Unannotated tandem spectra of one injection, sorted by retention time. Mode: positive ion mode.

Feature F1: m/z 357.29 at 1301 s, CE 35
        MZ  Intensity
=====================
    107.95          1
    244.92          2
    287.33          1
    311.28          1
    314.19          1
    322.35          1
    339.28         21
    340.41        100
    342.83          2
    357.42          1

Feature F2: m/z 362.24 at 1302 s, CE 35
        MZ  Intensity
=====================
    231.19          6
    243.97          1
    248.30          2
    249.37          9
    320.30          3
    321.05          1
    344.38        100
    345.52          8
    362.39         42

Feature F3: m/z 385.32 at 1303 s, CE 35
        MZ  Intensity
=====================
    340.32        100

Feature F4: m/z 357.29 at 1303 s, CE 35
        MZ  Intensity
=====================
    311.03          4
    321.28          3
    322.44          1
    339.24         24
    340.42        100

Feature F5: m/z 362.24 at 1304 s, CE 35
        MZ  Intensity
=====================
    249.27         13
    266.83          2
    290.03          1
    299.13          2
    321.09          5
    333.35          2
    341.33          3
    344.40        100
    345.51          6
    362.45         28

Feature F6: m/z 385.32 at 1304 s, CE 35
        MZ  Intensity
=====================
    340.34        100

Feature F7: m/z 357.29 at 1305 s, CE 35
        MZ  Intensity
=====================
    245.23          3
    269.11          2
    289.19          2
    311.20          7
    312.14          2
    315.57          2
    329.26          3
    333.94          2
    339.31         41
    340.37        100

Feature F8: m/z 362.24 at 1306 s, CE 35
        MZ  Intensity
=====================
    249.38          7
    250.13          5
    277.06          6
    299.05          4
    301.96          4
    316.60          3
    321.14          8
    344.39        100
    345.42         15
    362.33         54

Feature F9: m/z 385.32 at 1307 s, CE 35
        MZ  Intensity
=====================
    340.40        100
    367.20          1

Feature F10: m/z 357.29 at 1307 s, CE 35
        MZ  Intensity
=====================
    245.19          7
    288.63          6
    289.31          7
    301.43          8
    311.28         24
    315.00          7
    315.83          8
    329.08          7
    339.31        100
    340.36         65

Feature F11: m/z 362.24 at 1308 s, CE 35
        MZ  Intensity
=====================
    277.30          9
    278.20         12
    299.14         10
    303.24         12
    316.35         10
    320.89         22
    331.25          9
    344.40        100
    345.44         11
    362.34         47

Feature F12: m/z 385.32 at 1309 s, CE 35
        MZ  Intensity
=====================
    339.10          1
    340.37        100
    349.35          1
    367.26          3

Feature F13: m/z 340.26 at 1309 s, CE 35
        MZ  Intensity
=====================
    114.19          1
    209.22          3
    210.23          2
    227.25          2
    228.23          4
    229.28          1
    295.11          3
    300.02          2
    322.57         12
    323.30        100

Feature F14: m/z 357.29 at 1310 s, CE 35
        MZ  Intensity
=====================
    269.17          7
    288.93          6
    297.54          5
    311.08         10
    312.02          8
    315.90         16
    321.23          5
    328.56          5
    339.26        100
    340.27         26

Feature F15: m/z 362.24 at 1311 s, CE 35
        MZ  Intensity
=====================
    277.11         19
    299.14         39
    306.17         19
    316.13         23
    319.14         25
    321.19         45
    334.24         25
    344.34        100
    345.18         40
    362.25         49

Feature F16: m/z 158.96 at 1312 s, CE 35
        MZ  Intensity
=====================
     90.91         14
     97.00        100
    107.05          6
    112.95          6
    115.04         21
    116.98         12
    117.98         16
    128.86          9
    138.05          5
    147.50          7

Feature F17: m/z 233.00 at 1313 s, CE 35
        MZ  Intensity
=====================
    174.25          2
    191.94          2
    215.99        100

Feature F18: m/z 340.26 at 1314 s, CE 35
        MZ  Intensity
=====================
    209.27          3
    227.21          5
    228.22          2
    322.31        100

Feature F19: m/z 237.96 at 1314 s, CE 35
        MZ  Intensity
=====================
    108.04         12
    193.21         12
    196.16         32
    197.11         22
    209.23         33
    210.18        100
    219.31         31
    220.20         26
    222.22         21
    223.16         47

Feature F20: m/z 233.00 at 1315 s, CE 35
        MZ  Intensity
=====================
    174.19          2
    191.47          1
    192.14          2
    216.05        100

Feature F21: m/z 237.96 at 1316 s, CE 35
        MZ  Intensity
=====================
    108.01         19
    179.16         18
    196.17         46
    197.03         24
    209.14         41
    210.23        100
    219.19         31
    220.07         26
    222.19         29
    223.18         50

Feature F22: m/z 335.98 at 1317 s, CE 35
        MZ  Intensity
=====================
    285.32          2
    290.20          2
    292.24          3
    293.21          4
    294.91        100
    312.19          4
    312.81         14
    317.34          3
    318.21          4
    320.91          2

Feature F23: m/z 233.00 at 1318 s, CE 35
        MZ  Intensity
=====================
    174.18          4
    191.38          2
    192.09          5
    205.16          1
    209.98          1
    216.01        100
    218.04          1

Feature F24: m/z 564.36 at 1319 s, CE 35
        MZ  Intensity
=====================
    177.06          1
    309.26          2
    353.12          1
    441.14          1
    459.42          3
    503.45          2
    517.87          2
    546.70         15
    547.30        100

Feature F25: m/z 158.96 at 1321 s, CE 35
        MZ  Intensity
=====================
     90.94         18
     96.90        100
    106.90          7
    112.87          7
    114.91         16
    117.00         10
    117.99         17
    128.98          9
    138.31          8
    147.12          7

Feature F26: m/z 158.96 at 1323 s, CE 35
        MZ  Intensity
=====================
     90.96         20
     96.90        100
    106.96          8
    112.93          4
    115.05         19
    117.04         10
    118.00         14
    128.97         11
    131.07          5
    138.01          6

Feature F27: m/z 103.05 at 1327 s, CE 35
        MZ  Intensity
=====================
     59.92         50
     81.90        100
     90.68         57
     91.47          1
     99.49          2

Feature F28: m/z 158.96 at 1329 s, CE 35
        MZ  Intensity
=====================
     90.91         15
     96.98        100
    107.04          7
    112.87          5
    115.05         20
    116.90          9
    117.95         12
    128.87          9
    137.93          5
    147.33          7

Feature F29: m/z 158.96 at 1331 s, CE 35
        MZ  Intensity
=====================
     91.00         15
     96.91        100
    106.93          6
    112.96          6
    114.96         21
    116.95         11
    117.88         17
    128.94         11
    138.29          8
    147.31          7

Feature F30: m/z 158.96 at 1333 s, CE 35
        MZ  Intensity
=====================
     90.91         14
     96.89        100
    107.00          6
    112.98          6
    114.97         18
    117.01          8
    117.91         15
    128.95         10
    131.10          4
    138.24          6

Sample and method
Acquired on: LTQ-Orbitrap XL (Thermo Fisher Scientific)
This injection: blank injection
Study: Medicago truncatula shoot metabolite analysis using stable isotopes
